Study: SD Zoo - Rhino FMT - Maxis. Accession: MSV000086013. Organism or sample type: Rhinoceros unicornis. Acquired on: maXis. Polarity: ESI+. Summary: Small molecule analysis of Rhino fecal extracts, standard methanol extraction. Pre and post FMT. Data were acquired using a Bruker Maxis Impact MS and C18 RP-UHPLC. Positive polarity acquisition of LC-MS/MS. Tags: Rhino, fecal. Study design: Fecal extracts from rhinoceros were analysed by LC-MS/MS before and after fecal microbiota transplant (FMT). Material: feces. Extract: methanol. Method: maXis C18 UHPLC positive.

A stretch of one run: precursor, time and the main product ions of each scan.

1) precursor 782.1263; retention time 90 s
m/e                 relative abundance
144.0806            1.000
145.0854            0.073
161.1083            0.165
162.1102            0.051
622.0266            0.177

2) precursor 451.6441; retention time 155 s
m/e                 relative abundance
97.0289             0.121
130.0499            0.062
150.0548            0.046
168.0639            0.087
177.0749            0.054
196.0595            0.091
204.0879            1.000
205.0892            0.103
214.0711            0.052

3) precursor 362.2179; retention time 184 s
m/e                 relative abundance
100.0757            0.315
101.0593            0.338
112.0762            0.208
152.0716            0.395
163.1126            0.200
184.1333            0.400
266.1757            0.405
284.1852            0.702
302.1951            1.000
303.2018            0.200
308.1845            0.199
326.1986            0.324
344.2094            0.262
362.2144            0.502

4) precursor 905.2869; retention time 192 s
m/e                 relative abundance
281.2201            0.032
285.1338            0.041
686.3033            0.032
905.2853            1.000

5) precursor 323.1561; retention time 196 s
m/e                 relative abundance
124.0761            0.113
136.0759            0.387
137.0799            0.060
149.0138            0.043
164.0712            1.000
165.0747            0.110
182.0815            0.150
204.1399            0.144
222.1548            0.044
233.1655            0.041
321.1674            0.072

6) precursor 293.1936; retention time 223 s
m/e                 relative abundance
107.0493            0.073
173.0600            0.124
179.0859            0.111
197.0965            0.075
207.0806            0.162
210.0677            0.112
221.0964            0.388
225.0915            0.486
239.1068            0.075
249.0915            0.603
253.0868            0.068
267.1019            1.000
268.1056            0.126
277.0861            0.210

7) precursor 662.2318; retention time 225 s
m/e                 relative abundance
267.1020            0.222
268.1064            0.045
295.0969            1.000
296.1003            0.190
313.1071            0.108

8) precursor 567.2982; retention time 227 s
m/e                 relative abundance
89.0582             0.055
137.0626            0.057
155.0698            0.046
305.1664            0.039
323.1444            0.035
325.0731            0.057
349.1852            0.037
387.0741            0.125
393.2120            0.038
564.2916            0.250
564.7953            0.092
565.2943            0.101
565.3589            0.040
567.2985            1.000

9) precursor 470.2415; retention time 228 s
m/e                 relative abundance
110.0705            0.088
123.0430            0.102
123.0815            0.092
130.0872            0.090
150.0660            0.093
343.0835            0.154
345.1800            0.205
367.1792            0.115
369.0654            0.097
387.0804            0.144
451.0991            0.097
467.2361            0.154
468.2933            0.095
470.2427            1.000

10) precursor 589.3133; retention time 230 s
m/e                 relative abundance
89.0599             0.025
107.0490            0.023
133.0882            0.054
181.0872            0.031
251.0864            0.026
287.1436            0.024
288.1296            0.029
393.2025            0.029
481.2680            0.037
558.0124            0.028
586.3021            0.174
586.8025            0.180
587.3048            0.035
589.3118            1.000

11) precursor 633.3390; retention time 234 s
m/e                 relative abundance
133.0843            0.031
287.1403            0.034
305.1519            0.080
323.1459            0.035
325.1648            0.031
333.0629            0.045
343.1658            0.112
344.1744            0.191
393.2123            0.027
469.2545            0.025
630.3320            0.156
630.8312            0.111
631.3281            0.058
633.3359            1.000

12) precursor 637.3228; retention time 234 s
m/e                 relative abundance
287.1416            0.312
305.1500            0.169
325.1581            0.154
329.1559            0.128
333.0628            0.305
343.1646            0.380
344.1740            0.958
345.1808            0.217
469.2562            0.162
512.2411            0.115
633.8401            1.000
634.3386            0.646
634.8406            0.144
637.3223            0.414

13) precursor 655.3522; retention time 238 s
m/e                 relative abundance
87.0460             0.056
89.0609             0.134
123.0457            0.035
133.0862            0.248
155.0701            0.091
177.1125            0.099
311.0796            0.044
325.1118            0.032
333.0601            0.070
463.2523            0.046
652.3407            0.156
652.8481            0.095
653.3439            0.073
655.3511            1.000

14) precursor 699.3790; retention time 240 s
m/e                 relative abundance
89.0612             0.042
133.0875            0.043
175.0956            0.020
261.1376            0.018
305.1551            0.020
349.1787            0.014
367.2128            0.027
393.2118            0.024
443.2103            0.016
481.2682            0.024
696.3678            0.160
696.8745            0.135
697.3693            0.051
699.3773            1.000

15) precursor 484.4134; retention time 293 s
m/e                 relative abundance
114.1016            0.409
123.0433            0.251
137.0583            0.263
195.0984            0.358
199.1803            0.387
209.0769            0.313
237.1071            0.475
295.1487            0.323
378.3411            0.788
395.3661            0.348
396.3480            0.592
420.3601            1.000
421.3637            0.352
481.2652            0.249

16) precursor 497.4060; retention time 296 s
m/e                 relative abundance
72.0817             0.059
109.1020            0.059
179.0696            0.060
195.0964            0.076
237.1118            0.100
251.1203            0.056
293.2453            0.050
364.3210            0.045
406.3480            0.057
410.3277            0.072
411.3317            0.075
434.3369            0.095
495.2518            0.060
497.4080            1.000

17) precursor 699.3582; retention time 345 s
m/e                 relative abundance
123.0421            0.067
137.0587            0.055
197.0774            0.053
211.0944            0.047
231.1330            0.036
267.1166            0.059
291.1982            0.037
325.1274            0.042
437.1969            0.276
537.3025            0.109
699.3568            1.000

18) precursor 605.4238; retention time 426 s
m/e                 relative abundance
119.0844            0.056
123.0417            0.100
193.0784            0.051
197.0784            0.100
211.0948            0.050
271.1189            0.063
293.1418            0.054
311.1438            0.054
343.2167            0.058
345.2361            0.066
603.4052            0.086
605.4236            1.000

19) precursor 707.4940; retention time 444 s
m/e                 relative abundance
249.1104            0.028
253.1031            0.036
323.1163            0.025
707.4925            1.000

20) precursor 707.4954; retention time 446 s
m/e                 relative abundance
99.0469             0.057
197.0807            0.072
223.0982            0.084
253.1099            0.076
263.1253            0.054
279.1273            0.060
329.1590            0.103
365.2033            0.064
369.1870            0.076
397.1815            0.056
407.2004            0.061
705.3295            0.061
707.4915            1.000

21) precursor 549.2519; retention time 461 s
m/e                 relative abundance
267.1239            0.028
311.1471            0.037
421.2382            0.035
433.2020            0.032
478.2368            0.060
479.2504            0.044
492.2140            0.037
493.2628            0.077
521.2587            0.375
522.2592            0.120
523.2723            0.047
533.2525            0.027
535.2698            0.047
549.2517            1.000

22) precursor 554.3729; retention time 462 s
m/e                 relative abundance
123.0411            0.065
181.0860            0.048
209.0781            0.042
237.1081            0.067
251.1226            0.043
267.1230            0.053
311.1519            0.040
478.2405            0.057
523.2587            0.070
524.2720            0.041
535.2687            0.043
551.2652            0.369
552.2709            0.167
554.3740            1.000

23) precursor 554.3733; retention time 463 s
m/e                 relative abundance
123.0420            0.126
137.0591            0.045
181.0852            0.072
197.0760            0.057
237.1094            0.061
293.1397            0.049
295.1535            0.038
478.2395            0.051
505.2631            0.041
523.2749            0.151
524.2765            0.050
551.2715            0.425
552.2676            0.364
554.3745            1.000

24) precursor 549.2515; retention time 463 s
m/e                 relative abundance
207.1001            0.125
211.0949            0.089
421.2339            0.102
450.2566            0.120
463.2204            0.094
478.2348            0.130
493.2633            0.129
494.2310            0.123
495.2702            0.125
521.2560            0.345
522.2568            0.092
523.2708            0.813
524.2711            0.221
549.2495            1.000

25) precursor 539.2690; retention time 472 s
m/e                 relative abundance
95.0520             0.046
123.0432            0.087
137.0570            0.075
179.0701            0.046
181.0862            0.117
193.0810            0.050
197.0795            0.067
237.1116            0.124
277.1431            0.048
295.1531            0.071
480.2528            0.094
495.2732            0.060
536.2963            0.039
539.2693            1.000

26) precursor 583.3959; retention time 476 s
m/e                 relative abundance
123.0440            0.047
137.0582            0.021
195.0991            0.019
209.0743            0.020
211.0940            0.021
251.1228            0.018
281.1486            0.018
295.1124            0.024
295.1544            0.017
319.1576            0.020
325.1652            0.017
339.1471            0.024
409.2278            0.017
583.3946            1.000

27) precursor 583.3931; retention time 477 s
m/e                 relative abundance
123.0399            0.047
137.0570            0.025
153.0513            0.021
183.0649            0.024
193.0841            0.024
195.0995            0.023
197.0760            0.037
223.0941            0.026
253.1422            0.022
269.1382            0.020
295.1527            0.029
309.1312            0.022
581.3156            0.029
583.3948            1.000

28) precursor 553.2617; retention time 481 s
m/e                 relative abundance
123.0430            0.102
123.0806            0.092
137.0596            0.085
163.0793            0.045
164.0804            0.047
181.0865            0.070
193.0890            0.075
197.0719            0.044
237.1079            0.096
295.1577            0.094
307.1557            0.046
419.1834            0.111
551.2690            0.138
553.2579            1.000

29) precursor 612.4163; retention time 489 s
m/e                 relative abundance
113.0599            0.022
123.0419            0.092
137.0588            0.027
165.0903            0.018
181.0838            0.028
221.1206            0.018
237.1119            0.032
267.1238            0.021
293.1314            0.023
295.1565            0.023
311.1490            0.028
319.1890            0.022
539.2418            0.087
612.4134            1.000

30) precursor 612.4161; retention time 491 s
m/e                 relative abundance
123.0414            0.067
133.1024            0.028
137.0553            0.033
163.0750            0.028
181.0857            0.037
209.0804            0.035
223.0966            0.037
237.1076            0.032
251.1263            0.037
253.1044            0.049
311.1480            0.035
381.1936            0.028
539.2357            0.042
612.4140            1.000

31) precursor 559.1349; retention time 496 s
m/e                 relative abundance
123.0409            0.089
137.0575            0.082
181.0837            0.126
195.1021            0.104
209.0782            0.107
223.0650            0.061
223.1072            0.053
237.1118            0.070
239.0933            0.051
255.1221            0.063
295.1512            0.089
311.1454            0.085
557.2927            0.098
559.1329            1.000

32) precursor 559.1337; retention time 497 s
m/e                 relative abundance
123.0409            0.094
137.0561            0.032
179.1059            0.064
181.0853            0.083
193.0845            0.059
195.0990            0.043
211.0956            0.041
223.0935            0.045
235.1313            0.040
239.1265            0.036
295.1501            0.041
311.1497            0.043
313.1631            0.033
559.1330            1.000

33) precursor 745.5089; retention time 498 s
m/e                 relative abundance
123.0420            0.101
197.0835            0.037
237.1046            0.062
255.1184            0.061
271.1221            0.037
293.1310            0.037
313.1562            0.047
369.1916            0.039
371.1736            0.044
381.1807            0.063
385.1921            0.067
431.2365            0.043
481.2863            0.037
745.5096            1.000

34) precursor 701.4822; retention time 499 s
m/e                 relative abundance
123.0411            0.079
193.0872            0.039
197.0794            0.046
209.0819            0.044
221.1160            0.031
235.1409            0.050
255.1241            0.034
267.1238            0.042
271.1158            0.030
295.1539            0.043
369.1977            0.030
385.2270            0.042
699.3372            0.045
701.4830            1.000

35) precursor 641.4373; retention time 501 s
m/e                 relative abundance
123.0431            0.061
125.0218            0.024
163.0738            0.021
181.0811            0.020
195.0994            0.043
197.0782            0.032
209.0788            0.035
211.0924            0.027
237.1131            0.040
267.1243            0.019
295.1560            0.031
329.1613            0.023
638.3937            0.020
641.4371            1.000

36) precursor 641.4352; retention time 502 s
m/e                 relative abundance
123.0428            0.042
137.0565            0.025
163.0748            0.024
179.0697            0.031
193.0800            0.030
197.0784            0.047
209.0798            0.022
235.0921            0.016
235.1312            0.019
237.1097            0.028
263.1313            0.016
267.1200            0.020
295.1498            0.026
641.4369            1.000

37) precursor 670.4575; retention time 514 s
m/e                 relative abundance
123.0418            0.041
137.0587            0.060
181.0866            0.038
193.0836            0.037
195.1057            0.030
235.1289            0.058
238.1152            0.031
267.1215            0.044
295.1555            0.039
311.1470            0.032
327.1797            0.030
329.1592            0.035
367.1788            0.052
670.4584            1.000

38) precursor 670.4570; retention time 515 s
m/e                 relative abundance
123.0432            0.083
137.0578            0.028
138.0661            0.030
195.0990            0.064
209.0776            0.028
237.1090            0.055
251.1283            0.029
253.1052            0.034
253.1404            0.038
255.1189            0.041
295.1584            0.034
309.1715            0.029
323.1556            0.030
670.4591            1.000

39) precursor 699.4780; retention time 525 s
m/e                 relative abundance
123.0432            0.053
137.0554            0.043
165.0540            0.037
181.0854            0.079
209.0782            0.051
237.1074            0.086
239.0900            0.049
251.1283            0.066
269.1345            0.039
311.1453            0.038
325.1647            0.060
339.1409            0.043
409.2180            0.043
699.4781            1.000

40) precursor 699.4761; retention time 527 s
m/e                 relative abundance
123.0397            0.041
181.0852            0.080
225.0761            0.043
235.1342            0.045
237.1089            0.056
265.1438            0.043
267.1166            0.044
295.1145            0.042
311.1463            0.050
323.1467            0.043
367.1769            0.044
369.1898            0.060
397.1878            0.048
699.4753            1.000

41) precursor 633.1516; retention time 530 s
m/e                 relative abundance
123.0428            0.117
181.0840            0.064
183.0611            0.066
195.1006            0.061
197.0764            0.093
209.0796            0.064
223.0932            0.079
237.1113            0.096
271.1190            0.048
279.1242            0.066
323.1455            0.064
329.1588            0.112
631.4619            0.048
633.1518            1.000

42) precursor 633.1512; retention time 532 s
m/e                 relative abundance
123.0438            0.085
137.0610            0.036
179.0697            0.029
181.0865            0.029
195.1013            0.047
197.0781            0.035
221.1188            0.027
225.0729            0.029
295.1547            0.029
313.1641            0.041
329.1593            0.067
369.1904            0.077
631.4731            0.032
633.1519            1.000

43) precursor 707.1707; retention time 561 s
m/e                 relative abundance
123.0404            0.029
139.0712            0.026
179.1065            0.022
195.1004            0.026
197.0806            0.023
209.0802            0.030
221.1168            0.035
237.1126            0.034
255.1248            0.022
295.1520            0.042
313.1678            0.022
343.1748            0.024
705.4078            0.025
707.1703            1.000

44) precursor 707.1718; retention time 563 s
m/e                 relative abundance
123.0415            0.132
137.0578            0.061
165.0546            0.052
181.0843            0.151
211.0956            0.073
235.1311            0.056
237.1116            0.164
255.1194            0.069
283.1142            0.052
295.1548            0.063
311.1492            0.057
329.1592            0.097
705.3752            0.103
707.1691            1.000

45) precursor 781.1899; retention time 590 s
m/e                 relative abundance
123.0432            0.142
137.0577            0.117
181.0831            0.057
223.0941            0.074
237.1107            0.067
251.1268            0.058
253.1025            0.048
255.1199            0.051
295.1518            0.052
363.1751            0.053
381.1940            0.061
441.2051            0.058
443.2292            0.060
781.1894            1.000

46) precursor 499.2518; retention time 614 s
m/e                 relative abundance
123.0419            0.940
137.0576            0.347
179.0674            0.277
181.0849            0.699
193.0830            0.246
195.0998            0.403
223.0956            0.243
237.1102            1.000
251.1252            0.278
255.1226            0.386
295.1516            0.420
309.1651            0.324
369.1886            0.256
499.2471            0.264

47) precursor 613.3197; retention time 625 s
m/e                 relative abundance
123.0413            1.000
137.0591            0.337
181.0827            0.522
195.0994            0.264
197.0790            0.308
237.1095            0.387
251.1226            0.256
253.1067            0.311
295.1531            0.523
309.1669            0.331
311.1499            0.398
325.1615            0.354
329.1581            0.296
613.3220            0.275

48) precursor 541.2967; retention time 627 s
m/e                 relative abundance
123.0422            0.822
137.0581            0.273
181.0842            0.542
195.0986            0.901
209.0789            0.549
223.0951            0.432
235.1331            0.270
237.1096            1.000
251.1280            0.335
295.1149            0.274
295.1531            0.776
351.1776            0.248
539.2831            0.418
541.2943            0.354

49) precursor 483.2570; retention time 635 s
m/e                 relative abundance
123.0416            0.684
177.0883            0.199
179.0684            0.424
181.0836            0.470
193.0838            0.230
195.1003            0.299
223.0953            0.231
235.1282            0.250
237.1109            1.000
251.1242            0.256
295.1528            0.561
353.1932            0.195
481.2487            0.236
483.2555            0.273

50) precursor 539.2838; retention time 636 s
m/e                 relative abundance
123.0418            0.808
179.0678            0.319
181.0838            0.490
195.0994            0.458
221.1133            0.348
223.0952            0.297
237.1113            1.000
251.1272            0.401
279.1209            0.310
295.1514            0.686
311.1463            0.284
351.1780            0.275
353.1931            0.318
539.2897            0.333

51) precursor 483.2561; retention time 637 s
m/e                 relative abundance
123.0426            0.543
137.0595            0.266
179.0687            0.435
181.0842            0.715
193.0819            0.367
195.0997            0.526
209.0812            0.246
223.0951            0.288
235.1332            0.385
237.1108            1.000
251.1273            0.389
295.1550            0.593
481.2691            0.275
483.2589            0.262

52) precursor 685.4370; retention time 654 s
m/e                 relative abundance
123.0404            0.067
137.0579            0.049
158.9658            0.032
195.1002            0.050
237.1108            0.062
255.1232            0.032
295.1525            0.057
311.1480            0.041
323.1457            0.037
325.1600            0.033
329.1590            0.033
369.1876            0.036
385.1847            0.039
685.4358            1.000

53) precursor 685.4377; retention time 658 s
m/e                 relative abundance
123.0413            0.023
181.0837            0.012
195.1011            0.014
197.0807            0.011
209.0794            0.012
226.9520            0.011
237.1089            0.023
255.1238            0.013
295.1524            0.011
311.1452            0.014
323.1496            0.012
329.1581            0.016
369.1884            0.013
685.4371            1.000

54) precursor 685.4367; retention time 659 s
m/e                 relative abundance
123.0420            0.023
179.0691            0.013
181.0837            0.016
193.0824            0.016
195.1006            0.018
197.0787            0.014
237.1107            0.031
255.1208            0.017
295.1511            0.017
323.1454            0.013
329.1550            0.020
369.1897            0.012
385.1827            0.013
685.4357            1.000

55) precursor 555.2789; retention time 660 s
m/e                 relative abundance
123.0415            0.839
177.0875            0.369
179.0698            0.312
181.0829            0.509
193.0836            0.394
195.0985            0.580
209.0790            0.376
223.0943            0.327
226.9520            0.409
237.1104            1.000
255.1217            0.381
295.1508            0.583
311.1467            0.463
555.2741            0.292

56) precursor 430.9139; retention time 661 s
m/e                 relative abundance
90.9765             0.442
123.0399            0.215
132.9866            0.120
155.0691            0.120
158.9640            1.000
181.0840            0.137
197.0807            0.166
209.0788            0.212
226.9510            0.247
255.1205            0.135
373.1950            0.114
429.2254            0.125
429.2572            0.135
429.3145            0.126

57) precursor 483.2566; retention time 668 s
m/e                 relative abundance
123.0420            0.645
137.0569            0.329
179.0679            0.449
181.0840            0.504
193.0842            0.304
195.0997            0.431
209.0798            0.309
223.0954            0.225
235.1307            0.261
237.1098            1.000
295.1524            0.662
351.1805            0.262
481.2505            0.257
483.2539            0.240

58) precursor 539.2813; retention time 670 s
m/e                 relative abundance
123.0422            0.553
179.0673            0.246
181.0832            0.411
195.0987            0.242
223.0935            0.263
237.1095            0.668
251.1262            0.333
253.1408            0.344
282.2810            1.000
293.1358            0.303
295.1508            0.453
351.1780            0.269
537.2607            0.261
539.2863            0.304

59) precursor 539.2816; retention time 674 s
m/e                 relative abundance
123.0423            0.168
179.0674            0.103
181.0836            0.184
193.0836            0.104
195.0978            0.152
209.0786            0.099
237.1097            0.279
251.1272            0.170
281.2942            0.156
282.2801            1.000
283.2837            0.202
295.1522            0.199
299.3057            0.179
537.2688            0.114

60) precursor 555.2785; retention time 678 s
m/e                 relative abundance
123.0406            0.710
137.0577            0.298
179.0683            0.365
181.0831            0.817
193.0855            0.339
195.1003            0.520
197.0786            0.369
209.0795            0.372
223.0965            0.296
237.1104            1.000
251.1262            0.393
255.1235            0.292
295.1509            0.319
311.1466            0.292

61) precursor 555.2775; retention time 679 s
m/e                 relative abundance
123.0419            0.703
181.0836            0.782
193.0835            0.428
195.0993            0.545
197.0791            0.515
209.0795            0.438
226.9489            0.389
237.1102            1.000
251.1216            0.508
267.1203            0.312
295.1520            0.562
309.1644            0.369
311.1472            0.375
553.2954            0.405

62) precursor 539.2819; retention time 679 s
m/e                 relative abundance
123.0423            0.361
137.0580            0.124
181.0840            0.216
195.0995            0.174
209.0796            0.111
235.1307            0.128
237.1100            0.266
281.2939            0.226
282.2796            1.000
283.2807            0.237
295.1514            0.189
299.3055            0.244
351.1777            0.118
537.2995            0.102

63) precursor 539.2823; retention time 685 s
m/e                 relative abundance
123.0413            0.509
137.0587            0.277
179.0687            0.293
181.0833            0.566
193.0838            0.358
195.1025            0.358
235.1306            0.345
237.1091            0.606
251.1233            0.278
282.2787            1.000
295.1501            0.457
353.1938            0.266
537.2647            0.316
539.2865            0.261

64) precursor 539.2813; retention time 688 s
m/e                 relative abundance
123.0411            0.609
137.0583            0.307
181.0837            0.491
193.0848            0.455
195.0993            0.297
209.0792            0.324
235.1314            0.403
237.1092            0.844
251.1264            0.362
282.2802            1.000
293.1382            0.282
295.1515            0.581
351.1781            0.312
539.2856            0.371

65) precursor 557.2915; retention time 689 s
m/e                 relative abundance
123.0422            1.000
137.0594            0.505
158.9646            0.341
181.0833            0.872
195.0988            0.588
197.0777            0.368
223.0948            0.323
226.9511            0.339
235.1310            0.307
237.1100            0.935
255.1193            0.351
295.1533            0.622
311.1482            0.380
557.2916            0.397

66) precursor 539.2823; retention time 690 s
m/e                 relative abundance
123.0424            0.700
181.0829            0.584
193.0835            0.387
195.0997            0.839
209.0792            0.344
223.0941            0.481
237.1101            1.000
251.1264            0.646
253.1037            0.345
282.2795            0.668
293.1335            0.416
295.1517            0.718
351.1781            0.396
353.1935            0.363

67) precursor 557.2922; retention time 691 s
m/e                 relative abundance
123.0418            1.000
137.0575            0.469
179.0671            0.304
181.0832            0.711
193.0822            0.370
195.0982            0.602
197.0766            0.283
226.9507            0.254
237.1096            0.906
251.1253            0.320
295.1534            0.359
309.1696            0.326
311.1444            0.304
557.2930            0.325

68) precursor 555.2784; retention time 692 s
m/e                 relative abundance
123.0418            1.000
137.0572            0.373
181.0840            0.542
193.0831            0.304
195.0991            0.746
197.0768            0.315
209.0800            0.379
235.1300            0.311
237.1090            0.768
251.1259            0.433
255.1205            0.293
295.1512            0.453
309.1655            0.358
553.2911            0.324

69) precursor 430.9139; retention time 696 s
m/e                 relative abundance
90.9769             0.396
123.0419            0.271
158.9641            1.000
175.0339            0.071
181.0840            0.134
197.0795            0.096
209.0746            0.083
223.0968            0.076
226.9504            0.321
237.1105            0.200
295.1487            0.085
375.2127            0.130
428.3012            0.072
429.3206            0.074

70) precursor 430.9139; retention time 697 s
m/e                 relative abundance
90.9774             0.758
123.0424            0.265
132.9852            0.144
137.0574            0.174
158.9638            1.000
181.0838            0.199
193.0848            0.144
197.0789            0.209
209.0814            0.135
221.1142            0.104
226.9515            0.474
237.1083            0.130
255.1224            0.150
296.1604            0.100

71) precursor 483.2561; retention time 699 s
m/e                 relative abundance
123.0416            0.743
137.0576            0.273
179.0693            0.454
181.0844            0.405
193.0820            0.260
195.1005            0.326
197.0787            0.246
209.0786            0.391
223.0936            0.408
235.1290            0.353
237.1100            1.000
295.1534            0.609
353.1933            0.247
483.2534            0.457

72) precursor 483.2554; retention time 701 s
m/e                 relative abundance
123.0418            0.681
137.0577            0.230
179.0685            0.390
181.0837            0.388
193.0840            0.305
195.0997            0.338
209.0777            0.254
223.0928            0.313
235.1293            0.302
237.1105            1.000
295.1507            0.452
351.1794            0.268
481.2720            0.216
483.2568            0.259

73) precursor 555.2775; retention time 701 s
m/e                 relative abundance
123.0414            0.633
177.0893            0.297
181.0835            0.727
193.0834            0.300
195.0988            0.512
197.0800            0.300
209.0773            0.404
235.1309            0.426
237.1103            1.000
251.1257            0.504
255.1217            0.310
295.1514            0.697
309.1676            0.308
311.1461            0.277

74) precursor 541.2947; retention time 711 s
m/e                 relative abundance
123.0424            0.949
137.0584            0.453
179.0679            0.395
181.0841            0.523
193.0821            0.332
195.0990            0.489
197.0790            0.377
209.0802            0.431
223.0925            0.407
235.1305            0.490
237.1103            1.000
295.1514            0.718
539.2837            0.299
541.2938            0.368

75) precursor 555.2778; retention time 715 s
m/e                 relative abundance
123.0423            1.000
137.0591            0.402
181.0843            0.802
193.0836            0.435
195.0974            0.510
223.0928            0.420
235.1331            0.361
237.1092            0.833
251.1238            0.426
255.1203            0.338
267.1190            0.334
295.1502            0.616
311.1461            0.360
555.2806            0.409

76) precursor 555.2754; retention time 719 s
m/e                 relative abundance
123.0409            1.000
137.0570            0.320
158.9642            0.419
179.0677            0.435
181.0840            0.865
195.0983            0.356
197.0782            0.370
237.1096            0.531
251.1254            0.362
255.1219            0.325
295.1517            0.649
311.1468            0.373
351.1809            0.347
553.2874            0.437

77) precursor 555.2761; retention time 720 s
m/e                 relative abundance
123.0417            1.000
137.0576            0.404
158.9644            0.298
179.0688            0.386
181.0843            0.834
195.0983            0.592
209.0781            0.339
223.0940            0.386
226.9518            0.318
235.1292            0.358
237.1088            0.888
295.1503            0.625
553.2963            0.339
555.2747            0.325

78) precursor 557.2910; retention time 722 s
m/e                 relative abundance
123.0426            0.792
158.9648            0.683
181.0832            1.000
193.0830            0.568
195.0983            0.847
197.0780            0.486
226.9506            0.490
237.1102            0.892
251.1272            0.505
253.1045            0.447
295.1508            0.641
311.1473            0.498
555.3090            0.401
557.2917            0.581

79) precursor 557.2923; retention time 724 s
m/e                 relative abundance
123.0426            1.000
137.0568            0.435
158.9643            0.484
179.0710            0.302
181.0836            0.965
195.0992            0.688
197.0783            0.549
237.1103            0.946
255.1216            0.554
295.1532            0.599
309.1679            0.427
311.1486            0.395
555.3113            0.476
557.2875            0.460
